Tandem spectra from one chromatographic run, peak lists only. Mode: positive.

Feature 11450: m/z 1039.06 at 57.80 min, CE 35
mz: 276.044,361.007,521.274,583.417,663.294,666.427,680.530,775.230,794.413,809.625,865.577,893.027,905.399,911.406,995.702,1011.753,1020.103,1021.527
rel. int.: 0.40,0.47,0.29,0.76,0.23,0.36,0.37,0.42,1.00,0.52,0.47,0.25,0.27,0.35,0.38,0.54,0.28,0.67

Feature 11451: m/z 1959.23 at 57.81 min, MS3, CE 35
mz: 1710.940,1859.614,1864.279,1872.711,1887.951,1896.412,1898.191,1899.288,1915.805,1920.874,1925.372,1926.942,1937.607,1942.351,1950.198,1951.168,1952.313,1953.188
rel. int.: 0.15,0.14,0.07,0.12,0.07,0.31,0.09,0.24,0.11,0.91,0.25,0.08,0.09,0.81,0.11,0.55,1.00,0.93

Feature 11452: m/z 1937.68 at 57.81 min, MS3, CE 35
mz: 1087.802,1130.518,1718.843,1734.318,1830.456,1855.281,1856.222,1870.000,1883.700,1892.673,1895.568,1902.538,1906.433,1919.094,1925.011,1926.468,1927.300,1931.874
rel. int.: 0.18,0.25,0.94,0.62,0.38,0.41,0.45,0.40,1.00,0.72,0.35,0.39,0.18,0.66,0.39,0.22,0.17,0.35

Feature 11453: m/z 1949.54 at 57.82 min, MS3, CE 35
mz: 1611.677,1656.542,1759.134,1847.119,1855.186,1861.654,1866.988,1869.333,1886.363,1888.591,1909.367,1913.389,1917.048,1924.074,1936.030,1941.057,1944.074,1947.961
rel. int.: 0.12,0.12,0.14,0.11,0.15,0.25,0.23,0.31,0.24,0.20,0.37,0.34,0.13,0.14,0.33,0.14,0.16,1.00

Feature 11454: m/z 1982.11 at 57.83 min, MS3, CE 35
mz: 1859.055,1885.068,1919.011,1926.663,1930.081,1932.748,1939.840,1941.974,1942.827,1968.388,1976.352
rel. int.: 0.19,0.05,0.04,0.07,0.09,1.00,0.08,0.04,0.09,0.11,0.08

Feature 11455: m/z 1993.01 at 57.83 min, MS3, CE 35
mz: 1858.357,1870.425,1874.069,1883.237,1909.282,1914.457,1915.746,1930.985,1939.400,1944.623,1949.724,1964.806,1970.853,1972.026,1978.898,1985.334,1986.779,1988.654
rel. int.: 0.10,0.09,0.10,0.40,0.05,0.12,0.12,0.78,0.06,0.13,0.06,0.11,0.20,0.06,0.19,0.32,1.00,0.29

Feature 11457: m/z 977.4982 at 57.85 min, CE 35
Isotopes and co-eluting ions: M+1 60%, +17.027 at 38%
mz: 523.207,555.414,583.562,646.638,650.209,653.661,691.267,720.670,735.731,767.526,822.439,864.740,917.252,919.662,949.308,959.386,960.374,962.958
rel. int.: 0.45,0.18,0.86,0.19,0.26,0.19,0.41,0.31,0.50,0.32,0.19,0.26,0.26,1.00,0.46,0.76,0.40,0.20

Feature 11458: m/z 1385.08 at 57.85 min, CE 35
mz: 882.230,1058.510,1104.763,1201.522,1218.546,1252.545,1322.492,1340.732,1351.239,1355.231,1358.583,1359.450
rel. int.: 0.19,0.14,0.09,0.11,0.14,0.12,0.89,1.00,0.13,0.18,0.34,0.27

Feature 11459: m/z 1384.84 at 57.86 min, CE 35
mz: 454.257,714.701,743.658,773.358,843.624,927.384,1043.514,1092.744,1151.614,1174.040,1176.275,1179.848,1197.378,1209.083,1219.369,1317.881,1353.676,1358.320
rel. int.: 0.17,0.20,0.10,0.17,0.25,0.24,0.13,0.21,0.10,0.40,0.21,0.10,0.19,0.66,0.10,0.20,0.41,1.00

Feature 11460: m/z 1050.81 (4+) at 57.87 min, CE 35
mz: 1773.684,1858.338,1900.633,1915.240,1924.694,1941.663,1952.066,1972.419,1974.580,1976.672,1978.179,1987.503,1990.528,1992.874,1994.515,1995.513,1999.214
rel. int.: 0.06,0.05,0.04,0.05,0.08,0.04,0.09,0.18,0.04,0.34,0.05,0.15,1.00,0.04,0.25,0.05,0.18

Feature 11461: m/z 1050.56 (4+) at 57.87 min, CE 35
mz: 1845.002,1850.175,1866.521,1874.649,1881.128,1882.812,1886.851,1920.851,1933.497,1939.757,1950.560,1960.846,1968.632,1969.580,1971.885,1988.051,1992.500,1994.904
rel. int.: 0.15,0.25,0.10,0.13,0.25,0.10,0.17,0.89,0.33,0.17,0.08,0.08,0.10,0.17,0.79,0.10,1.00,0.15

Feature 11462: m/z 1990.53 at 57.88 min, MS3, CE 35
mz: 1868.458,1884.510,1921.279,1924.301,1940.564,1944.351,1946.134,1951.851,1965.086,1967.734,1973.210,1976.248,1978.921,1980.030
rel. int.: 0.05,0.15,1.00,0.34,0.13,0.07,0.28,0.80,0.07,0.44,0.26,0.09,0.11,0.11

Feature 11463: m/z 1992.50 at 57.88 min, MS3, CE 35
mz: 1870.994,1897.923,1902.771,1904.077,1924.135,1939.910,1940.819,1952.482,1953.300,1962.087,1964.694,1970.116,1972.292,1977.715,1981.115,1986.462,1989.024,1989.882
rel. int.: 0.11,0.46,0.15,1.00,0.07,0.26,0.09,0.27,0.18,0.17,0.82,0.07,0.08,0.29,0.21,0.18,0.07,0.15

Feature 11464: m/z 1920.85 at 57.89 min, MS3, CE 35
mz: 1658.355,1731.404,1813.942,1827.793,1830.394,1839.932,1855.460,1862.164,1866.748,1874.583,1897.967,1900.406,1905.608,1914.677,1915.487
rel. int.: 0.21,0.14,0.16,0.21,0.09,0.08,0.05,0.63,0.06,0.06,0.19,1.00,0.17,0.05,0.08

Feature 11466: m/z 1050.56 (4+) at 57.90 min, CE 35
mz: 1012.589,1145.021,1801.646,1922.999,1925.428,1926.620,1940.686,1955.439,1956.170,1961.230,1964.477,1971.268,1974.941,1977.773,1984.790,1987.979,1991.034,1998.031
rel. int.: 0.11,0.10,0.15,0.26,0.31,0.35,0.23,0.16,0.12,0.21,0.10,0.25,0.11,0.11,0.24,0.12,1.00,0.15

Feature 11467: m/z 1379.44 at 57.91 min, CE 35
mz: 392.041,569.329,755.701,814.502,1001.387,1049.359,1057.509,1081.008,1091.073,1148.823,1158.723,1190.604,1213.606,1260.946,1261.619,1278.976,1336.131,1360.635
rel. int.: 0.26,0.26,0.33,0.62,0.50,0.37,0.21,0.72,0.78,0.75,0.46,0.15,0.40,0.41,0.45,0.83,0.54,1.00

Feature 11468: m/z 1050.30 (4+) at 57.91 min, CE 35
mz: 1773.117,1899.228,1905.941,1917.913,1921.479,1925.546,1942.339,1960.273,1961.508,1967.891,1972.660,1975.839,1978.809,1985.510,1990.785,1995.881,1998.976,1999.971
rel. int.: 0.18,0.23,0.11,0.12,0.22,0.25,0.06,0.09,0.09,0.23,0.09,0.05,0.11,1.00,0.19,0.08,0.40,0.10

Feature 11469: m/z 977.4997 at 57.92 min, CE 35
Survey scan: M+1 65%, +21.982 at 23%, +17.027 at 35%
mz: 323.823,519.592,570.763,596.182,601.282,810.429,817.824,830.279,854.543,878.530,895.266,911.740,929.062,933.352,949.433,955.962,959.458,960.793
rel. int.: 0.11,0.11,0.17,0.18,0.36,0.21,0.77,0.18,0.59,0.15,0.10,0.42,0.80,0.11,1.00,0.21,0.58,0.75

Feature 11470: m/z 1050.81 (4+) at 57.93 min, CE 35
mz: 1845.353,1909.253,1949.781,1955.037,1959.683,1966.311,1967.642,1968.773,1974.741,1977.400,1978.585,1981.417,1982.229,1983.029,1987.847,1989.674,1991.147,1995.865
rel. int.: 0.09,0.09,0.12,0.26,0.13,0.61,1.00,0.82,0.47,0.21,0.17,0.39,0.23,0.19,0.09,0.15,0.63,0.74

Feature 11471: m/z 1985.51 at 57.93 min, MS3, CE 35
mz: 1620.530,1817.344,1863.871,1865.888,1892.047,1903.373,1917.406,1921.124,1922.958,1928.327,1928.993,1931.136,1950.587,1958.807,1962.349,1975.476,1981.489,1983.276
rel. int.: 0.30,0.17,0.20,0.29,0.35,0.16,0.34,0.17,0.54,0.32,0.16,0.32,0.21,0.53,0.18,1.00,0.12,0.64

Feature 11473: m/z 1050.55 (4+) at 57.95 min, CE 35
mz: 1896.362,1945.692,1963.271,1965.152,1966.554,1974.443,1980.851,1985.012,1991.943
rel. int.: 0.05,0.10,0.10,0.04,0.09,0.08,0.10,0.15,1.00

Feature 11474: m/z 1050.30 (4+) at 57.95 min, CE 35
mz: 1777.840,1915.182,1923.719,1926.719,1948.399,1949.597,1953.720,1959.550,1966.769,1967.474,1972.682,1975.851,1986.201,1988.980,1989.873,1996.513,1998.062,1998.888
rel. int.: 0.13,1.00,0.07,0.94,0.07,0.40,0.07,0.21,0.08,0.12,0.14,0.08,0.27,0.25,0.89,0.16,0.08,0.53

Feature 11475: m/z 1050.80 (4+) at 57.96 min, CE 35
mz: 1836.999,1888.262,1899.900,1910.605,1924.882,1938.138,1939.724,1943.652,1946.583,1954.445,1959.310,1960.179,1961.510,1972.766,1974.715,1982.481,1991.409,1997.189
rel. int.: 0.10,0.09,0.12,0.07,0.55,0.07,0.09,0.29,1.00,0.21,0.14,0.07,0.11,0.72,0.16,0.31,0.47,0.19

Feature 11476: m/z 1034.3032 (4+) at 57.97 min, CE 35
mz: 1006.765,1727.654,1854.033,1924.195,1939.760,1955.603,1961.471,1964.411,1966.635,1967.292,1968.799,1976.554,1982.560,1983.879,1985.615,1991.214,1995.776,1997.627
rel. int.: 0.09,0.08,0.14,0.11,0.10,0.18,0.07,0.74,0.19,0.23,0.08,0.09,0.14,0.12,1.00,0.52,0.15,0.22

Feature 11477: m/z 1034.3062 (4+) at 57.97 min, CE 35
mz: 1866.091,1904.106,1907.134,1927.608,1952.683,1962.281,1965.508,1967.793,1971.724,1972.573,1973.355,1978.052,1981.379,1982.793,1993.737,1995.466,1997.201,1999.403
rel. int.: 0.07,0.06,0.08,0.27,0.09,0.94,0.93,0.26,0.34,0.11,0.07,0.13,1.00,0.06,0.36,0.07,0.17,0.09

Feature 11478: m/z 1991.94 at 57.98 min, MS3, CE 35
mz: 1853.340,1866.963,1877.816,1901.631,1910.019,1919.507,1921.320,1924.480,1946.130,1950.409,1954.272,1960.089,1963.208,1967.431,1972.295,1982.487,1987.515,1989.009
rel. int.: 0.22,0.19,0.23,0.81,0.36,0.17,0.61,0.16,0.18,0.86,0.35,1.00,0.22,0.22,0.34,0.20,0.38,0.19

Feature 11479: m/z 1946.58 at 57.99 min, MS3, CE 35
mz: 1846.394,1874.189,1881.390,1889.774,1904.654,1911.826,1914.548,1918.386,1920.920,1924.362,1926.827,1929.764,1931.549,1932.573,1937.760,1938.520,1943.045,1944.794
rel. int.: 0.08,0.11,0.12,0.21,1.00,0.19,0.12,0.10,0.73,0.41,0.12,0.09,0.43,0.10,0.13,0.34,0.24,0.18

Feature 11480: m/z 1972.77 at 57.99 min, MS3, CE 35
mz: 1591.703,1862.056,1865.536,1868.899,1883.281,1895.184,1912.425,1928.113,1933.122,1936.371,1940.875,1942.666,1948.049,1954.759,1955.783,1958.760,1965.151,1965.949
rel. int.: 0.13,0.13,0.34,0.75,0.19,1.00,0.47,0.19,0.25,0.34,0.17,0.16,0.37,0.61,0.58,0.33,0.36,0.15

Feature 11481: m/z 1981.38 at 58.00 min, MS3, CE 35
mz: 1575.825,1842.338,1897.855,1902.026,1920.908,1929.221,1935.027,1937.135,1941.853,1949.968,1954.766,1956.120,1963.709,1965.263,1967.943,1972.279,1973.183,1979.393
rel. int.: 0.08,0.18,0.45,0.17,0.12,0.10,0.18,0.22,0.32,1.00,0.11,0.33,0.21,0.09,0.35,0.13,0.09,0.98

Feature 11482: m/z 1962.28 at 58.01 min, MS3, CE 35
mz: 1828.279,1835.664,1841.525,1852.888,1908.057,1910.927,1913.539,1917.308,1919.215,1925.449,1926.406,1928.373,1934.202,1936.938,1947.673,1954.122,1958.059
rel. int.: 0.08,0.05,0.06,0.06,0.41,0.11,0.44,1.00,0.04,0.15,0.29,0.04,0.72,0.05,0.70,0.89,0.09

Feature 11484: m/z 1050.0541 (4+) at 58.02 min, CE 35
mz: 1874.835,1910.601,1939.659,1943.511,1959.105,1962.269,1966.006,1967.990,1973.903,1976.469,1986.687,1987.853,1996.892
rel. int.: 0.09,0.10,0.13,0.14,0.09,0.15,0.60,0.14,0.82,0.06,0.05,0.09,1.00

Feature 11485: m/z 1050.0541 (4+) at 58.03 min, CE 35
mz: 1898.991,1910.100,1921.533,1929.691,1930.364,1935.508,1936.282,1950.178,1952.673,1960.413,1963.996,1967.921,1970.597,1972.401,1977.945,1985.111,1994.964,1997.494
rel. int.: 0.12,0.17,0.22,0.17,0.75,0.66,0.31,0.46,0.13,0.31,0.29,0.14,0.68,0.63,0.18,0.47,0.29,1.00

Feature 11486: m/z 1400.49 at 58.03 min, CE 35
mz: 493.669,797.503,798.322,1029.874,1065.214,1082.595,1141.670,1206.304,1234.585,1241.073,1253.452,1284.943,1300.502,1313.517,1365.742
rel. int.: 0.37,0.26,0.12,0.29,0.31,0.25,0.30,0.24,0.09,0.17,0.09,0.65,0.28,1.00,0.16

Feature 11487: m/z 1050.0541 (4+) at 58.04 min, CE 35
mz: 1800.272,1890.088,1893.923,1897.875,1903.908,1914.045,1926.744,1928.681,1939.679,1943.833,1948.391,1961.863,1971.492,1978.453,1984.415,1995.575,1998.480
rel. int.: 0.08,0.07,0.05,0.05,0.08,0.05,0.05,0.16,0.07,0.06,0.34,0.04,0.06,1.00,0.06,0.15,0.05

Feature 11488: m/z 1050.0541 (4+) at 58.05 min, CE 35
mz: 637.262,1013.357,1099.812,1105.879,1289.272,1335.193,1890.327,1898.818,1912.561,1940.543,1954.208,1955.700,1962.578,1969.506,1971.670,1975.278,1979.903,1983.632
rel. int.: 0.15,0.19,0.12,0.12,0.11,0.12,1.00,0.11,0.14,0.19,0.20,0.35,0.14,0.16,0.11,0.11,0.31,0.45

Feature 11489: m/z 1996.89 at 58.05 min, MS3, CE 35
mz: 1865.242,1942.878,1944.605,1949.045,1950.067,1956.533,1959.674,1960.778,1972.748,1977.844,1979.378,1981.819,1984.736,1986.209,1987.300,1988.870,1991.194,1992.254
rel. int.: 0.15,0.39,0.17,0.41,0.07,0.09,0.10,0.43,1.00,0.14,0.07,0.10,0.57,0.23,0.10,0.11,0.07,0.06

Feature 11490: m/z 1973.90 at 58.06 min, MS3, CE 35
mz: 1875.223,1880.736,1895.499,1905.105,1909.471,1918.043,1922.068,1927.754,1933.743,1936.121,1937.181,1937.901,1946.510,1952.978,1957.133,1962.531,1967.395,1972.385
rel. int.: 0.06,0.10,0.13,0.07,0.05,0.18,0.06,0.05,0.08,0.12,0.20,0.27,1.00,0.07,0.05,0.06,0.14,0.05

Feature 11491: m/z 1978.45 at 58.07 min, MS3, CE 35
mz: 1957.126,1959.511,1969.998,1972.229
rel. int.: 0.11,0.20,0.06,1.00

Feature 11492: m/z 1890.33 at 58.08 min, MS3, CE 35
mz: 1487.678,1635.926,1812.624,1826.762,1835.180,1843.520,1853.723,1883.881,1885.116,1887.706
rel. int.: 0.04,0.10,0.07,0.46,0.09,1.00,0.04,0.23,0.07,0.05

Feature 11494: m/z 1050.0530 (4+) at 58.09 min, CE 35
mz: 1807.477,1851.738,1868.481,1899.455,1903.136,1920.645,1921.586,1932.212,1933.777,1943.382,1948.278,1949.860,1952.629,1963.231,1966.066,1973.886,1977.377,1985.372
rel. int.: 0.12,0.11,0.10,0.14,0.42,0.11,1.00,0.11,0.38,0.09,0.16,0.23,0.38,0.19,0.13,0.14,0.31,0.85

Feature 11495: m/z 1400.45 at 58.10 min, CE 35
mz: 557.569,899.714,1015.843,1032.805,1044.201,1057.618,1065.188,1082.439,1146.507,1153.224,1198.834,1254.899,1266.697,1269.354,1313.643,1340.791,1354.870,1386.080
rel. int.: 0.70,0.45,0.51,0.53,0.50,0.88,1.00,0.82,0.88,0.45,0.83,0.70,0.59,0.44,1.00,0.93,0.76,0.74

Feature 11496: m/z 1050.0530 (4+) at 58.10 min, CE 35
mz: 1833.170,1881.113,1907.802,1924.219,1925.090,1936.056,1949.805,1952.587,1968.757,1970.055,1977.661,1981.262,1983.559,1988.087,1992.367,1993.962,1998.551,1999.696
rel. int.: 0.35,0.10,0.19,0.17,0.56,0.28,0.39,0.53,0.17,0.08,0.59,0.42,0.25,0.23,0.11,0.10,0.61,1.00

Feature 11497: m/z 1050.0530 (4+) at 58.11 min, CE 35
mz: 920.120,1147.268,1837.812,1862.427,1895.791,1903.628,1905.843,1909.011,1921.880,1922.987,1944.182,1956.490,1971.534,1989.911,1993.516,1997.044,1998.369,1999.979
rel. int.: 0.25,0.20,0.42,0.25,0.24,0.33,0.33,0.22,0.66,0.74,0.55,0.23,1.00,0.18,0.70,0.34,0.34,0.57

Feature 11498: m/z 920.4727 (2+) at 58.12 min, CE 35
mz: 542.157,683.226,722.283,735.484,777.698,806.450,833.928,837.982,893.629,899.561,903.732,1034.420,1105.027,1105.685,1217.054,1349.616,1808.614,1838.488
rel. int.: 0.09,0.07,0.08,0.67,0.13,0.70,0.36,0.36,0.14,0.08,0.11,1.00,0.12,0.30,0.09,0.46,0.08,0.13

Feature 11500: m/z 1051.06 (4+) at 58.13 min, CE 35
mz: 1037.445,1208.934,1223.345,1614.931,1637.121,1775.055,1775.819,1815.378,1865.859,1915.104,1924.008,1946.575,1948.574,1954.006,1960.848,1970.444,1985.513,1988.727
rel. int.: 0.09,0.11,0.09,0.08,0.09,0.21,0.08,0.52,0.08,0.16,0.13,0.19,1.00,0.38,0.09,0.09,0.09,0.44

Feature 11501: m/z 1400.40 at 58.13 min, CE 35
mz: 1040.565,1082.558,1206.617,1231.353,1234.511,1238.781,1242.150,1254.367,1257.046,1286.827,1301.694,1307.705,1309.039,1347.289,1349.822,1351.198,1355.791,1370.646
rel. int.: 0.31,0.48,0.34,0.77,0.50,0.51,0.36,0.74,0.29,0.27,0.70,0.25,0.45,0.25,0.38,0.25,0.30,1.00

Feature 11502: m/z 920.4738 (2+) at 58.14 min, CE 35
mz: 562.749,641.442,685.583,733.584,735.626,749.916,806.453,834.027,837.862,851.260,876.765,893.638,912.232,1034.575,1105.457,1349.775,1575.968,1770.149
rel. int.: 0.04,0.11,0.07,0.05,0.40,0.05,0.68,0.20,0.67,0.07,0.06,0.18,0.09,1.00,0.54,0.25,0.09,0.07

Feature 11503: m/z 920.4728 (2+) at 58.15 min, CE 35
mz: 614.558,641.550,666.629,735.283,788.431,798.652,806.483,833.501,837.971,871.344,987.899,1034.539,1052.533,1105.552,1349.507,1575.853,1769.379,1837.678
rel. int.: 0.15,0.12,0.19,0.43,0.11,0.16,0.60,0.22,0.38,0.21,0.14,1.00,0.22,0.73,0.43,0.14,0.21,0.62

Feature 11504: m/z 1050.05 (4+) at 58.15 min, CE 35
mz: 984.024,991.979,1016.700,1876.583,1923.377,1932.209,1937.241,1937.927,1939.578,1941.349,1956.795,1958.255,1959.128,1966.624,1967.463,1971.544,1973.663,1991.093
rel. int.: 0.15,0.21,0.23,0.30,0.31,0.26,0.14,0.49,0.33,0.18,0.17,0.24,0.19,1.00,0.45,0.20,0.27,0.97

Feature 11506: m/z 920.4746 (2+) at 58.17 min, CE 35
mz: 326.568,491.330,641.420,735.421,788.433,806.401,833.682,834.483,837.912,889.701,1034.496,1052.458,1105.544,1349.733,1524.765,1575.590,1692.507,1805.026
rel. int.: 0.09,0.11,0.11,0.81,0.46,0.78,0.21,0.12,0.67,0.11,0.95,0.22,1.00,0.59,0.11,0.17,0.19,0.29

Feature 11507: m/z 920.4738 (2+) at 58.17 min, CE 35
mz: 339.476,432.326,663.987,780.674,788.501,806.464,807.768,834.248,855.750,875.901,891.198,990.780,993.778,1090.686,1654.175,1793.351,1818.866,1829.770
rel. int.: 0.15,0.34,0.20,0.18,0.19,0.18,0.20,0.18,0.23,0.27,0.71,0.17,0.16,0.28,0.64,1.00,0.52,0.30

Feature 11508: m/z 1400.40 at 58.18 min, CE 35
mz: 1028.598,1041.000,1084.010,1095.841,1127.309,1153.583,1162.229,1178.262,1225.263,1234.689,1248.066,1300.670,1341.896,1345.188,1354.937,1355.858,1378.612,1381.687
rel. int.: 0.34,0.37,0.40,0.50,0.59,0.42,0.60,0.81,0.53,0.63,0.36,1.00,0.54,0.44,0.55,0.42,0.67,0.43

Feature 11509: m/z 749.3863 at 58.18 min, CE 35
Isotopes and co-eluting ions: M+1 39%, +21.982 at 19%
mz: 245.114,360.281,390.108,431.225,487.058,606.216,634.262,691.506
rel. int.: 0.19,0.85,0.16,0.19,0.04,0.09,1.00,0.04

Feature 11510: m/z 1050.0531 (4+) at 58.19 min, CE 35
mz: 919.840,984.984,1832.732,1890.223,1895.240,1902.707,1911.026,1920.489,1947.543,1968.681,1974.774,1975.982,1988.408,1989.225,1991.351,1993.063,1996.157,1999.472
rel. int.: 0.13,0.10,0.11,0.21,0.24,0.09,0.13,0.34,0.40,0.11,0.31,0.17,0.15,0.58,0.10,0.17,1.00,0.25

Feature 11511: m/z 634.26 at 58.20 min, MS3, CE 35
mz: 319.219,334.501,390.023,436.251,443.184,464.326,487.130,606.306
rel. int.: 0.27,0.13,1.00,0.05,0.05,0.11,0.65,0.57

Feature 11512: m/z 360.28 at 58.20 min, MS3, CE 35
mz: 217.141,245.110
rel. int.: 0.07,1.00

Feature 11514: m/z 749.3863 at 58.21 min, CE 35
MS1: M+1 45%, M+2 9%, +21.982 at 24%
mz: 245.007,360.185,390.108,431.203,487.033,530.326,606.110,634.266
rel. int.: 0.15,0.74,0.17,0.19,0.13,0.06,0.06,1.00

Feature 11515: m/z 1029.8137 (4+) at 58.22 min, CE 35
mz: 1814.023,1880.572,1925.105,1927.810,1937.982,1949.582,1952.162,1953.107,1955.293,1956.216,1965.767,1970.937,1981.211,1982.802,1985.442,1988.320,1995.639,1999.703
rel. int.: 0.08,0.08,0.10,0.16,0.35,0.11,0.13,0.14,0.21,0.15,0.07,0.39,0.31,0.07,0.08,1.00,0.94,0.15

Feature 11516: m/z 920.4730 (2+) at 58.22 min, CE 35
mz: 428.126,545.404,592.254,735.395,773.281,884.754,898.591,902.601,903.695,979.083,1234.228,1242.126,1381.801,1513.143,1624.807,1643.601,1815.279,1817.671
rel. int.: 0.15,0.46,0.19,0.92,0.39,0.16,0.40,0.19,1.00,0.16,0.36,0.36,0.33,0.15,0.23,0.42,0.25,0.27

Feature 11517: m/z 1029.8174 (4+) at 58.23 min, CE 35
mz: 1144.848,1147.783,1920.904,1925.558,1933.732,1940.266,1944.622,1947.176,1951.268,1959.673,1965.965,1967.986,1980.750,1985.965,1987.613,1988.298,1992.008,1996.897
rel. int.: 0.08,0.06,0.13,0.16,0.05,0.12,1.00,0.19,0.06,0.18,0.05,0.10,0.46,0.09,0.26,0.22,0.16,0.12

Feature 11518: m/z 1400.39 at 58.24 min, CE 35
mz: 910.482,1039.640,1041.888,1126.865,1185.434,1208.041,1231.428,1232.537,1247.438,1263.165,1287.004,1296.058,1306.279,1316.078,1332.336,1356.914,1370.155,1385.418
rel. int.: 0.31,0.37,0.35,0.55,0.60,0.67,0.39,0.49,0.90,0.66,0.33,0.55,0.54,0.29,0.28,0.62,0.55,1.00

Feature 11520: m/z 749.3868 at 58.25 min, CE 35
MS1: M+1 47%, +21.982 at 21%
mz: 245.082,360.255,390.245,431.345,487.231,606.109,634.209
rel. int.: 0.10,1.00,0.14,0.30,0.18,0.13,0.99

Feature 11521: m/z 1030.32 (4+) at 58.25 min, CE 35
mz: 1838.154,1878.572,1905.039,1909.496,1912.074,1926.360,1928.758,1937.617,1943.082,1955.183,1955.812,1965.246,1975.873,1977.998,1982.702,1994.790,1995.689,1998.296
rel. int.: 0.48,0.98,1.00,0.83,0.70,0.37,0.48,0.34,0.79,0.30,0.33,0.41,0.67,0.64,0.65,0.52,0.65,0.44

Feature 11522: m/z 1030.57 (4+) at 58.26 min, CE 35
mz: 947.171,1846.447,1876.937,1904.595,1923.716,1927.362,1932.101,1936.795,1970.117,1978.067,1978.712,1980.084,1981.779,1989.196,1992.310,1997.720,1998.604,1999.723
rel. int.: 0.05,0.04,0.28,0.09,0.16,0.26,0.34,0.13,0.11,0.13,0.08,0.09,0.26,0.07,0.06,1.00,0.09,0.10

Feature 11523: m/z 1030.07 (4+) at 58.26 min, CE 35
mz: 1013.985,1261.087,1761.989,1878.140,1907.558,1911.764,1928.160,1932.980,1943.908,1958.097,1960.967,1965.911,1968.719,1970.997,1984.081,1994.551,1995.262,1998.130
rel. int.: 0.07,0.05,0.05,0.07,0.07,0.06,0.05,0.07,0.21,0.16,0.11,0.06,0.18,0.05,1.00,0.05,0.05,0.08

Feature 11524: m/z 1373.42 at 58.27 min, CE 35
mz: 558.367,704.627,784.212,966.577,1055.799,1096.699,1111.738,1132.933,1141.580,1177.080,1269.684,1273.773,1331.987,1350.370,1352.507,1355.362
rel. int.: 0.41,0.46,0.61,0.29,0.27,0.27,0.45,0.74,0.55,0.29,0.18,0.65,0.77,0.14,1.00,0.35

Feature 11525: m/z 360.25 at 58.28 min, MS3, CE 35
mz: 217.117,245.112
rel. int.: 0.04,1.00

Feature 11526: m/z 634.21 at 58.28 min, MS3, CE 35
mz: 217.286,319.017,390.213,464.363,487.189,535.421,606.146
rel. int.: 0.06,0.18,1.00,0.07,0.50,0.08,0.57

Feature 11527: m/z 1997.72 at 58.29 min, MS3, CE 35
mz: 1811.537,1851.042,1864.869,1887.808,1894.704,1934.668,1940.502,1954.086,1955.083,1969.048,1970.974,1972.525,1974.280,1980.556,1981.790,1982.798,1991.627,1993.986
rel. int.: 0.09,0.07,0.38,0.11,0.06,0.15,0.21,0.17,0.09,0.06,0.17,0.10,0.26,1.00,0.25,0.32,0.21,0.17

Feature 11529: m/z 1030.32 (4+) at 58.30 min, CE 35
mz: 1006.071,1838.657,1850.701,1907.755,1917.021,1931.866,1941.322,1946.277,1948.029,1964.276,1967.277,1968.973,1970.358,1973.612,1975.957,1985.173,1991.079,1996.990
rel. int.: 0.18,0.32,0.24,0.17,0.32,0.23,0.24,0.10,0.10,0.22,0.84,0.17,0.28,0.12,0.30,0.26,1.00,0.30

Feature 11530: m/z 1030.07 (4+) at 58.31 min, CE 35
mz: 728.384,1767.838,1881.694,1923.835,1925.673,1931.686,1933.827,1937.841,1947.416,1962.784,1966.680,1969.857,1982.754,1986.456,1987.495,1990.828,1995.454,1998.618
rel. int.: 0.11,0.27,0.12,0.54,0.28,0.21,0.14,0.13,1.00,0.82,0.13,0.78,0.75,0.16,0.10,0.14,0.17,0.21

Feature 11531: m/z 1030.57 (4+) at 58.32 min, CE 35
mz: 1012.748,1047.293,1146.893,1932.858,1945.474,1955.493,1969.593,1972.084,1973.360,1985.801,1988.682,1994.976,1996.489,1997.512,1999.332
rel. int.: 0.04,0.04,0.05,0.07,0.12,0.07,0.08,0.05,0.05,0.13,1.00,0.83,0.09,0.62,0.08

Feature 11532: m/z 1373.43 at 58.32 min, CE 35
mz: 716.047,909.635,959.688,960.810,1106.104,1138.428,1180.029,1187.364,1200.539,1329.086,1337.835
rel. int.: 0.22,0.28,0.31,0.47,0.36,0.26,0.15,0.24,0.63,0.67,1.00

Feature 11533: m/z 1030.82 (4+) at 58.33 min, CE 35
mz: 997.599,1472.975,1886.355,1911.443,1925.644,1946.436,1958.534,1964.671,1966.549,1978.116,1979.795,1982.934,1991.951,1995.254,1999.618
rel. int.: 0.08,0.05,0.09,0.06,0.10,0.10,0.63,0.30,0.08,0.06,0.07,0.05,1.00,0.59,0.06

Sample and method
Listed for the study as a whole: food metagenome, blank sample
Instrument: LTQ-FT (Thermo Fisher Scientific)
Sample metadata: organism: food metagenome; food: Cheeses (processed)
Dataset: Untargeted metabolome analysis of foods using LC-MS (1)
